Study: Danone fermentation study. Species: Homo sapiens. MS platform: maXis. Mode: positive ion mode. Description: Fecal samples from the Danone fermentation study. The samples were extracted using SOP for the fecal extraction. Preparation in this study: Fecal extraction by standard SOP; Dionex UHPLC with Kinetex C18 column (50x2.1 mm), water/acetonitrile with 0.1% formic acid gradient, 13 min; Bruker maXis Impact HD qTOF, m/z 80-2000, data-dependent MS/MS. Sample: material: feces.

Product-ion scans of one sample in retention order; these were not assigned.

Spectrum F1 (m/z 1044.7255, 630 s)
[1044.727,100]
[87.044,59]
[1023.694,34]
[1042.774,19]
[621.419,18]
[1024.206,17]
[505.334,17]
[1024.712,17]
[1041.774,16]
[1042.251,15]
[389.258,14]
[233.174,14]
[1042.187,13]
[203.130,12]
[545.376,11]
[737.520,10]
[81.030,10]
[649.419,10]
[226.953,10]
[618.391,10]
[881.575,9]
[99.084,9]
[505.216,9]
[551.417,9]
[515.338,9]
[960.127,9]
[969.669,9]
[1018.227,9]
[175.132,8]
[418.249,8]
[206.133,8]
[313.197,8]
[416.287,8]
[959.633,8]

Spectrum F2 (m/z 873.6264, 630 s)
[559.516,100]
[560.517,32]
[871.102,20]
[871.611,19]
[561.521,16]
[337.100,13]
[871.269,12]
[871.948,9]
[117.088,9]
[850.081,9]
[870.637,9]
[871.353,8]
[310.289,8]
[871.490,8]
[162.998,8]
[870.598,8]
[871.695,8]
[593.163,8]
[423.259,7]
[559.412,7]
[810.044,7]
[870.100,7]
[855.607,7]
[542.364,7]
[701.510,7]
[869.558,6]
[315.171,6]
[795.551,6]
[593.313,6]
[798.382,6]
[101.100,6]
[552.399,6]
[761.521,6]
[813.210,6]
[438.798,5]
[864.517,5]

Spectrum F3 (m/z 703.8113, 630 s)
[365.134,100]
[87.044,55]
[117.091,49]
[186.125,36]
[175.132,31]
[699.156,30]
[679.460,29]
[325.220,26]
[703.810,25]
[305.874,24]
[447.293,23]
[701.492,23]
[621.427,23]
[409.272,22]
[371.237,22]
[81.033,21]
[363.909,20]
[702.174,19]
[244.162,18]
[345.238,17]
[700.500,17]
[467.810,16]
[429.293,16]
[467.306,16]
[438.282,15]
[698.827,15]
[563.378,15]
[366.140,15]
[387.238,15]

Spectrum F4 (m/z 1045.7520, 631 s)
[1045.747,100]
[1044.226,97]
[1024.205,39]
[87.044,36]
[1024.703,34]
[117.091,30]
[1041.760,26]
[99.082,23]
[1042.786,22]
[1023.689,19]
[911.629,18]
[679.454,18]
[795.543,18]
[313.195,17]
[203.130,17]
[564.383,16]
[853.574,16]
[970.685,16]
[186.125,14]
[145.082,13]
[803.561,13]
[737.507,12]
[819.362,12]
[910.610,12]
[285.155,12]
[678.011,12]
[679.375,12]
[361.246,11]
[487.330,11]
[916.678,11]
[1041.704,11]
[331.206,11]

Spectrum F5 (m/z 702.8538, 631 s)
[365.135,100]
[117.090,68]
[81.031,60]
[175.132,51]
[467.315,48]
[87.045,47]
[699.478,40]
[305.867,37]
[699.971,35]
[186.128,34]
[409.271,34]
[679.457,30]
[233.171,29]
[429.287,29]
[363.917,28]
[389.254,28]
[700.482,27]
[505.335,25]
[258.163,25]
[438.291,25]
[267.178,24]
[248.166,24]
[583.893,22]
[380.261,21]
[331.205,20]

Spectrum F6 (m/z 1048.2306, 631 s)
[1048.226,100]
[1046.703,60]
[1044.725,15]
[1045.745,11]
[1044.224,8]
[1045.239,8]
[1046.252,7]
[87.042,7]
[1023.699,5]
[679.460,5]
[1024.206,4]
[117.093,3]
[911.622,3]
[621.423,3]
[99.081,3]
[737.495,3]
[603.411,2]
[854.602,2]
[1024.697,2]
[1025.224,2]
[1027.701,2]
[359.195,2]
[389.258,2]
[738.519,2]
[1043.791,2]
[447.292,2]
[706.147,2]
[970.688,2]
[990.196,2]
[117.075,2]
[81.032,2]
[1044.130,2]
[795.547,2]
[1045.621,2]

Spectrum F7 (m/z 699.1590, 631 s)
[87.044,100]
[117.090,81]
[559.522,71]
[447.293,63]
[696.799,49]
[389.249,48]
[438.288,45]
[563.378,45]
[679.457,44]
[101.098,41]
[215.146,41]
[409.273,41]
[267.178,39]
[621.421,36]
[157.123,35]
[325.224,34]
[525.346,34]
[695.236,34]
[696.134,33]
[200.123,32]
[496.836,32]
[467.306,31]
[505.351,31]
[166.128,30]
[233.175,29]
[306.204,29]
[81.030,28]
[99.080,28]
[244.170,27]
[560.521,27]
[695.571,27]
[229.139,26]
[331.210,26]
[438.820,25]
[417.243,25]
[496.330,25]

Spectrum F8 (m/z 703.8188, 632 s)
[365.139,100]
[87.044,24]
[233.179,24]
[99.079,24]
[117.089,23]
[679.463,23]
[621.424,23]
[505.335,22]
[81.031,20]
[438.285,20]
[409.265,18]
[267.179,18]
[703.817,18]
[496.332,17]
[525.350,17]
[313.195,16]
[325.217,16]
[175.133,16]
[157.124,15]
[366.137,15]
[186.124,15]
[467.303,15]
[389.252,15]
[701.515,15]
[305.873,14]
[563.372,13]
[200.123,13]
[215.146,13]

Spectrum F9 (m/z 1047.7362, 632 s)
[1047.725,100]
[1045.748,14]
[1045.245,14]
[1044.228,11]
[1044.738,10]
[1024.204,4]
[912.629,3]
[1023.702,2]
[87.043,2]
[997.643,2]
[680.467,2]
[853.583,2]
[117.090,2]
[505.333,2]
[854.592,2]
[81.033,2]
[796.540,2]
[563.381,1]
[795.578,1]
[961.171,1]
[737.518,1]
[622.413,1]
[239.161,1]
[313.194,1]
[341.192,1]
[88.050,1]
[958.009,1]
[233.172,1]
[272.143,1]
[571.291,1]
[738.521,1]
[316.188,1]

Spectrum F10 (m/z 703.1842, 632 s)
[365.138,100]
[679.464,48]
[117.091,44]
[438.291,41]
[87.043,41]
[175.134,40]
[563.382,38]
[81.031,33]
[699.481,33]
[447.291,33]
[313.198,32]
[306.207,29]
[621.419,29]
[409.270,29]
[496.328,28]
[505.334,28]
[267.182,27]
[233.176,25]
[583.398,25]
[699.970,25]
[389.249,21]
[467.819,20]
[244.168,20]
[157.121,20]
[363.916,19]
[273.185,19]
[302.205,18]
[366.139,18]
[701.532,18]

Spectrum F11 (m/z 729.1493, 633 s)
[685.437,100]
[686.441,81]
[727.475,72]
[706.155,43]
[706.824,37]
[706.490,36]
[725.482,35]
[725.831,16]
[725.588,15]
[687.451,13]
[726.596,11]
[87.047,11]
[705.480,11]
[726.498,10]
[707.487,8]
[707.152,7]
[685.966,7]
[726.172,6]
[297.836,5]
[558.340,5]
[114.041,5]
[286.857,5]
[226.945,5]
[677.451,5]
[227.144,5]
[113.063,4]
[371.233,4]
[412.963,4]
[706.294,4]
[726.128,4]
[700.836,4]
[701.210,4]
[725.958,4]
[238.140,4]
[685.304,4]
[713.833,4]

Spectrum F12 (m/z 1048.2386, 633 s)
[1048.234,100]
[1046.710,30]
[1045.769,13]
[1045.259,10]
[1044.718,9]
[1046.246,8]
[87.045,4]
[1044.226,3]
[853.610,3]
[1046.542,3]
[1044.803,3]
[1023.689,2]
[738.496,2]
[911.627,2]
[1024.208,2]
[505.347,2]
[795.543,2]
[117.087,1]
[707.441,1]
[679.452,1]
[1025.224,1]
[99.080,1]
[803.895,1]
[621.423,1]
[912.649,1]
[563.376,1]
[969.400,1]
[969.644,1]
[987.018,1]
[962.682,1]
[175.129,1]
[622.426,1]
[332.400,1]
[719.494,1]

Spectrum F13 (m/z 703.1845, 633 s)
[365.137,100]
[447.296,58]
[389.252,53]
[505.336,52]
[679.453,52]
[563.370,51]
[621.417,48]
[438.292,48]
[81.032,45]
[87.045,44]
[233.176,41]
[467.311,41]
[186.120,40]
[699.488,40]
[175.133,38]
[325.219,37]
[117.091,37]
[255.156,36]
[99.079,35]
[363.913,33]
[286.856,31]
[247.825,30]
[331.219,29]
[496.329,29]
[496.835,29]
[554.377,29]
[409.270,28]
[564.391,27]
[215.149,26]

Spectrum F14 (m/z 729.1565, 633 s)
[685.438,100]
[686.440,44]
[727.480,35]
[706.485,30]
[706.165,17]
[725.587,15]
[725.500,13]
[725.828,12]
[726.598,9]
[707.163,9]
[706.824,9]
[687.444,8]
[726.499,8]
[707.490,7]
[726.151,7]
[87.044,5]
[705.472,5]
[704.975,5]
[725.789,5]
[726.016,5]
[727.567,4]
[725.154,4]
[726.403,4]
[727.602,3]
[705.808,3]
[685.286,3]
[685.557,3]
[337.104,3]
[686.220,3]
[208.121,3]
[727.182,3]
[268.209,3]
[271.149,3]
[603.154,3]
[725.744,3]

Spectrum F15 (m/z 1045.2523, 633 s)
[1045.249,100]
[795.549,29]
[1043.266,24]
[117.091,23]
[796.539,20]
[680.470,20]
[621.425,19]
[447.294,18]
[87.046,18]
[853.585,17]
[1043.696,17]
[1024.201,16]
[175.136,15]
[389.255,14]
[563.377,14]
[737.512,13]
[912.644,13]
[911.628,12]
[1024.713,12]
[821.936,11]
[1025.227,10]
[89.051,10]
[1009.704,10]
[1023.691,10]
[115.078,9]
[679.470,9]
[1041.724,9]
[1043.412,9]
[1028.698,8]
[750.649,8]
[331.210,8]

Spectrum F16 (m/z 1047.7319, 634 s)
[1047.729,100]
[1045.249,16]
[1045.756,15]
[1044.733,7]
[1044.223,4]
[563.382,3]
[853.598,2]
[157.124,2]
[737.500,2]
[679.467,2]
[99.080,2]
[1027.703,1]
[969.673,1]
[87.048,1]
[186.124,1]
[795.532,1]
[1023.716,1]
[175.133,1]
[1040.799,1]
[741.507,1]
[1044.864,1]
[1043.288,1]
[1037.712,1]
[1044.933,1]
[233.176,1]
[331.235,1]
[854.593,1]
[1024.205,1]
[1041.792,1]

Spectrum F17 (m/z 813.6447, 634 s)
[813.645,100]
[812.064,13]
[337.102,9]
[365.140,8]
[706.818,7]
[811.524,7]
[117.092,6]
[283.268,6]
[808.379,6]
[811.625,5]
[175.131,5]
[809.708,5]
[810.890,5]
[811.586,5]
[531.426,5]
[809.653,5]
[706.492,5]
[778.518,5]
[87.045,5]
[811.815,5]
[261.168,4]
[809.467,4]
[255.974,4]
[724.285,4]
[732.332,4]
[173.161,4]
[273.169,4]
[415.942,4]
[775.780,4]
[810.522,4]
[810.640,4]
[534.383,4]
[630.829,4]
[673.646,4]
[811.734,4]
[164.921,4]

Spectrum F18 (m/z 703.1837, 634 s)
[365.135,100]
[467.310,51]
[186.123,48]
[621.420,43]
[117.090,41]
[699.481,40]
[467.805,35]
[447.296,35]
[233.175,33]
[679.457,32]
[505.335,31]
[389.256,30]
[699.981,28]
[563.379,27]
[175.133,26]
[247.830,25]
[305.872,25]
[409.271,25]
[87.043,25]
[380.249,24]
[700.479,23]
[157.124,22]
[267.176,22]
[438.292,22]
[115.074,20]
[286.856,19]
[525.355,19]
[701.514,19]

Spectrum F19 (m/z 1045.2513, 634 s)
[1045.258,100]
[87.043,32]
[505.334,28]
[853.582,24]
[99.079,23]
[117.095,20]
[1023.674,20]
[796.555,19]
[115.074,19]
[621.428,19]
[679.484,18]
[795.554,17]
[737.491,16]
[969.659,16]
[679.462,16]
[81.031,15]
[157.101,14]
[157.122,14]
[563.378,13]
[854.593,13]
[1024.198,13]
[1042.768,13]
[911.634,13]
[1027.724,12]
[503.323,12]
[796.509,12]
[706.847,11]
[1043.270,11]
[365.128,11]
[293.211,10]
[1024.692,10]
[1043.624,10]
[1043.359,10]
[226.951,10]
[1010.589,9]
[953.026,9]

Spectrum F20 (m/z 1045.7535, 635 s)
[1045.751,100]
[1044.231,29]
[87.042,20]
[853.588,13]
[911.631,11]
[1043.260,11]
[737.494,10]
[157.104,9]
[313.191,9]
[1023.701,8]
[1027.717,8]
[679.455,8]
[795.554,8]
[795.518,7]
[931.127,7]
[83.085,7]
[1043.819,7]
[108.084,7]
[177.114,7]
[563.375,7]
[995.710,7]
[621.429,6]
[1041.797,6]
[1024.730,5]
[447.287,5]
[226.952,5]
[429.286,5]
[687.920,5]
[206.134,5]

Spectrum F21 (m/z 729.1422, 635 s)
[685.439,100]
[686.439,57]
[706.489,52]
[727.475,52]
[706.152,48]
[706.819,40]
[726.176,22]
[725.587,19]
[687.447,18]
[725.490,18]
[725.829,16]
[726.600,16]
[705.957,9]
[725.187,8]
[707.150,7]
[200.130,7]
[726.503,6]
[222.968,6]
[351.216,5]
[87.043,5]
[339.207,5]
[673.493,5]
[726.467,5]
[495.338,5]
[198.982,4]
[416.258,4]
[215.155,4]
[247.825,4]
[117.091,4]
[241.161,4]
[684.298,4]
[688.441,4]
[712.868,4]
[727.288,4]
[391.238,4]

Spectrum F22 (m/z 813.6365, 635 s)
[813.643,100]
[186.123,8]
[811.042,7]
[804.365,7]
[811.810,7]
[81.031,7]
[765.474,7]
[273.185,6]
[87.043,6]
[792.526,6]
[810.894,6]
[812.047,6]
[810.559,6]
[706.834,6]
[795.913,5]
[811.169,5]
[191.129,5]
[283.049,5]
[745.386,5]
[735.504,5]
[640.401,5]
[811.301,5]
[258.156,5]
[702.587,5]
[764.844,5]
[811.701,5]
[357.186,4]
[379.744,4]
[649.444,4]
[810.512,4]

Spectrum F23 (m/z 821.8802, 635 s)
[821.888,100]
[803.215,34]
[820.230,26]
[803.563,25]
[819.892,19]
[802.896,16]
[803.887,15]
[818.607,14]
[117.090,11]
[685.430,10]
[87.045,10]
[258.157,9]
[818.554,9]
[686.453,9]
[786.529,9]
[807.591,8]
[819.575,8]
[775.508,8]
[817.248,8]
[473.566,7]
[790.198,7]
[635.434,7]
[203.122,7]
[279.226,7]
[601.890,7]
[790.610,7]
[818.916,7]
[291.218,7]
[200.120,7]
[272.186,7]
[261.172,6]
[777.563,6]

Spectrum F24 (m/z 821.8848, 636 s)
[821.890,100]
[820.238,64]
[802.883,18]
[803.229,18]
[87.044,16]
[818.596,15]
[706.482,14]
[804.226,10]
[675.482,10]
[706.853,9]
[81.068,9]
[819.072,9]
[819.870,9]
[819.608,9]
[817.911,8]
[806.858,8]
[817.593,8]
[99.075,8]
[685.429,8]
[524.348,8]
[319.207,8]
[117.093,7]
[157.125,7]
[509.738,7]
[819.258,7]
[816.566,7]
[817.388,7]
[804.467,7]
[295.856,7]
[569.454,7]
[648.136,7]
[412.266,6]
[559.505,6]

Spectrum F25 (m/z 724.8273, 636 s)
[685.434,100]
[686.443,38]
[706.156,34]
[724.821,31]
[706.476,24]
[721.502,19]
[706.825,13]
[87.045,9]
[707.165,9]
[175.131,8]
[687.445,8]
[722.525,7]
[723.172,7]
[574.608,5]
[700.016,5]
[707.501,5]
[686.387,5]
[721.628,5]
[336.213,4]
[705.447,4]
[401.224,4]
[495.264,4]
[305.873,4]
[432.038,4]
[706.071,4]
[707.446,4]

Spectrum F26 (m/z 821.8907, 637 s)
[821.892,100]
[820.245,28]
[819.901,21]
[802.888,16]
[803.217,13]
[803.555,11]
[200.120,9]
[804.229,8]
[316.204,8]
[819.609,8]
[87.044,7]
[175.130,7]
[818.245,7]
[818.079,6]
[117.090,6]
[818.582,6]
[819.257,6]
[744.488,5]
[806.208,5]
[229.143,5]
[706.136,5]
[99.080,5]
[806.551,5]
[771.523,5]
[818.464,5]
[706.505,4]
[803.903,4]
[820.011,4]
[787.061,4]
[804.955,4]
[481.818,4]
[787.534,4]

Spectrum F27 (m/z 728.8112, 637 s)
[685.434,100]
[725.495,50]
[686.440,49]
[725.586,43]
[706.487,40]
[706.815,37]
[725.161,31]
[725.826,28]
[706.144,22]
[726.599,18]
[726.170,16]
[687.448,15]
[707.160,13]
[724.828,11]
[726.500,8]
[337.104,7]
[87.043,7]
[707.487,7]
[685.363,7]
[164.916,5]
[429.285,5]
[686.384,5]
[727.180,5]
[726.071,4]
[341.192,4]
[701.306,4]
[705.798,4]
[215.147,4]
[726.976,4]
[195.143,3]
[401.223,3]
[725.258,3]
[165.092,3]

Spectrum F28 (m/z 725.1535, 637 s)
[685.439,100]
[725.158,60]
[686.441,35]
[706.148,27]
[723.511,19]
[706.489,19]
[87.045,17]
[723.159,16]
[707.157,16]
[706.823,15]
[722.517,14]
[687.454,11]
[721.520,11]
[203.134,10]
[723.619,7]
[663.456,5]
[429.293,5]
[720.094,5]
[447.287,4]
[707.478,4]
[685.349,4]

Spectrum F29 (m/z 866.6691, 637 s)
[866.675,100]
[863.576,51]
[864.591,34]
[862.594,25]
[365.136,23]
[175.131,20]
[803.909,17]
[862.925,16]
[580.413,14]
[863.915,13]
[864.410,13]
[437.950,12]
[81.032,11]
[864.667,11]
[865.085,11]
[95.086,10]
[431.117,10]
[649.448,10]
[795.052,10]
[80.950,10]
[167.064,10]
[297.285,10]
[487.343,10]
[698.165,10]
[561.309,10]
[863.330,10]
[863.432,10]
[533.259,9]
[360.240,9]
[468.321,9]
[500.346,9]
[694.565,9]
[706.812,9]
[863.836,9]
[273.187,9]

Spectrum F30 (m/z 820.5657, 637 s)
[820.560,100]
[802.899,86]
[818.594,52]
[817.059,50]
[816.554,44]
[817.574,40]
[258.166,38]
[817.682,32]
[803.223,30]
[706.476,29]
[818.252,23]
[703.518,22]
[337.106,21]
[818.682,21]
[539.368,20]
[803.554,20]
[240.862,19]
[406.995,19]
[806.543,18]
[817.421,17]
[515.322,16]
[714.855,16]
[818.057,16]
[708.451,15]
[755.412,15]

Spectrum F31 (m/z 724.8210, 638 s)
[685.438,100]
[724.820,61]
[706.158,30]
[706.491,27]
[686.439,26]
[723.169,18]
[706.815,16]
[87.043,12]
[687.459,10]
[117.093,9]
[243.160,8]
[186.124,7]
[331.211,7]
[99.080,7]
[721.519,6]
[445.270,6]
[561.369,6]
[293.697,6]
[663.439,6]
[721.583,6]
[707.164,5]
[720.805,5]
[721.407,5]
[345.235,5]
[255.162,5]

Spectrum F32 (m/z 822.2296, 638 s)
[803.220,100]
[820.248,74]
[87.045,58]
[819.903,53]
[820.559,47]
[706.489,40]
[337.103,36]
[803.563,31]
[802.877,20]
[319.214,19]
[408.273,18]
[804.226,17]
[472.305,15]
[766.303,15]
[252.245,14]
[759.597,14]
[394.237,14]
[399.232,13]
[819.495,13]
[819.638,13]
[505.339,13]
[429.280,12]
[803.897,12]
[257.164,12]
[295.196,12]
[716.416,12]
[773.737,12]
[820.676,12]

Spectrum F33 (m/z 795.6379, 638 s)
[795.635,100]
[793.492,93]
[267.175,30]
[380.245,30]
[612.417,24]
[438.289,23]
[641.428,22]
[175.129,22]
[389.257,22]
[612.917,21]
[679.454,19]
[505.329,18]
[247.828,17]
[467.301,16]
[792.531,16]
[117.091,16]
[438.789,16]
[447.298,16]
[496.839,16]
[582.380,15]
[613.419,15]
[706.807,15]
[737.485,15]
[81.069,14]
[516.332,14]
[583.905,14]
[739.516,14]
[793.391,14]
[621.408,14]
[747.494,14]
[458.305,13]
[680.457,13]
[87.045,12]
[496.335,12]
[554.388,12]
[670.459,12]

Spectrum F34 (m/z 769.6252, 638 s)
[769.618,100]
[337.107,7]
[767.610,6]
[766.031,5]
[284.263,5]
[756.507,4]
[765.496,4]
[767.767,4]
[706.105,4]
[729.021,4]
[216.920,3]
[671.500,3]
[766.632,3]
[765.657,3]
[117.090,3]
[673.726,3]
[283.268,3]
[358.226,3]
[513.374,3]
[703.570,3]
[522.284,3]
[767.510,3]
[296.993,3]
[315.777,3]
[727.273,3]
[311.149,3]
[417.999,3]
[494.286,3]
[765.856,3]
[766.229,3]
[233.064,3]
[235.160,3]
[275.165,3]
[583.388,3]

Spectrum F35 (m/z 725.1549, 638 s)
[685.431,100]
[725.153,78]
[706.144,33]
[686.435,32]
[706.821,27]
[706.489,26]
[723.501,21]
[721.508,15]
[87.043,12]
[722.524,10]
[723.158,7]
[203.126,7]
[319.203,6]
[687.439,6]
[234.180,6]
[722.999,6]
[524.343,5]
[723.606,5]
[101.095,5]
[686.320,5]
[686.364,5]
[101.070,4]
[325.219,4]

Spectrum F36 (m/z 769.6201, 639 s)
[769.614,100]
[767.517,8]
[766.516,6]
[767.008,5]
[767.632,5]
[765.513,5]
[767.723,4]
[767.783,4]
[706.814,4]
[706.483,4]
[706.155,4]
[766.128,4]
[665.005,3]
[767.882,3]
[284.269,3]
[363.231,3]
[452.996,3]
[711.832,3]
[758.157,3]
[765.602,3]
[744.149,3]
[175.131,3]
[291.858,3]
[250.113,3]
[443.014,3]
[441.194,3]
[445.243,3]
[743.492,3]
[231.175,3]
[525.356,3]
[612.412,3]
[633.582,3]
[647.445,3]

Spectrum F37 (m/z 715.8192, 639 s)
[715.817,100]
[714.160,16]
[713.533,15]
[295.858,15]
[467.315,15]
[283.264,14]
[399.210,14]
[712.145,13]
[712.473,13]
[87.044,12]
[713.500,11]
[258.168,11]
[157.105,11]
[473.257,10]
[265.263,10]
[354.242,10]
[712.982,9]
[215.148,9]
[261.118,9]
[468.321,9]
[452.306,9]
[331.034,8]
[315.211,8]
[81.032,8]
[257.168,8]
[617.401,8]
[371.184,8]
[244.160,7]
[457.302,7]
[94.065,7]
[229.136,7]
[396.905,7]
[661.436,7]
[445.289,7]

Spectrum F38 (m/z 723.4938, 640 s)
[685.435,100]
[87.043,28]
[686.435,22]
[706.148,22]
[721.554,21]
[283.261,18]
[721.491,15]
[264.185,15]
[81.032,13]
[720.606,12]
[721.600,12]
[721.640,11]
[186.127,10]
[719.992,10]
[200.122,9]
[389.287,8]
[707.104,8]
[719.543,8]
[720.537,8]
[447.293,8]
[302.202,7]
[713.478,7]

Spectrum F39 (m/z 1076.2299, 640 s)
[1076.229,100]
[1073.768,28]
[1073.237,28]
[87.042,22]
[1047.729,20]
[1074.275,15]
[918.641,11]
[1074.201,11]
[706.820,10]
[1053.226,10]
[1048.724,9]
[1053.746,8]
[1058.615,8]
[399.241,7]
[477.421,7]
[175.141,7]
[359.216,7]
[706.148,7]
[200.118,7]
[341.208,7]
[417.240,7]
[680.485,7]
[1023.699,7]
[350.211,6]
[778.534,6]
[915.554,6]
[1043.512,6]
[1070.717,6]
[582.358,6]
[161.132,6]
[922.630,6]
[1052.877,6]
[217.076,6]
[974.163,6]
[327.177,5]
[1024.199,5]

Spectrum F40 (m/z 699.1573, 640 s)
[389.255,100]
[438.283,92]
[467.315,72]
[438.791,67]
[409.263,66]
[447.287,65]
[679.462,65]
[117.090,61]
[247.832,61]
[175.130,57]
[496.831,57]
[99.080,56]
[380.252,54]
[496.333,52]
[695.477,51]
[621.414,47]
[337.105,47]
[87.044,44]
[244.167,43]
[305.866,41]
[554.370,41]
[273.186,40]
[306.205,40]
[525.356,40]
[696.490,39]
[313.200,38]
[387.248,37]
[215.145,37]
[331.206,37]
[612.927,36]
[563.377,36]
[554.879,35]
[233.173,34]
[505.337,33]
[157.120,33]
[344.901,33]
